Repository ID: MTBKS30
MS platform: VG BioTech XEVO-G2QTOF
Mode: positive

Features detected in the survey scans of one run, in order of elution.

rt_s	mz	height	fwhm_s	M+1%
456	113.014	1.9e2	1	-
456	112.518	1.6e2	5	-
456	279.041	1.0e2	1	-
456	224.165	2.2e2	7	-
456	148.062	1.7e2	2	-
456	195.993	1.5e2	1	-
456	199.164	1.4e2	2	-
456	165.979	1.1e2	3	-
456	147.930	1.0e2	2	-
457	130.967	1.5e2	3	-
457	184.987	3.7e2	7	-
457	223.992	1.8e2	4	-
457	182.959	1.3e2	4	-
457	149.930	1.2e2	1	-
457	90.506	2.4e2	6	-
457	449.122	1.2e2	2	-
458	185.155	1.1e2	2	-
458	111.524	1.5e2	4	-
458	188.955	1.1e2	2	-
458	110.020	2.9e2	8	-
458	199.170	1.5e2	4	-
458	186.955	1.2e2	9	-
458	449.114	2.1e2	4	-
458	251.198	2.0e2	3	-
459	113.015	1.8e2	8	-
459	156.990	1.2e2	5	-
459	148.061	1.6e2	10	-
461	1059.348	4.1e2	5	-
461	324.088	3.5e2	5	49
461	323.590	1.4e2	4	-
462	345.604	3.3e2	5	-
462	1050.347	2.9e2	3	-
462	533.179	1.4e2	3	-
463	1038.410	3.9e2	4	-
463	1061.351	2.0e2	5	-
463	543.193	1.1e2	3	-
464	305.573	3.1e2	8	-
464	455.280	2.4e2	4	-
464	188.959	1.4e2	8	-
465	176.093	1.2e2	5	-
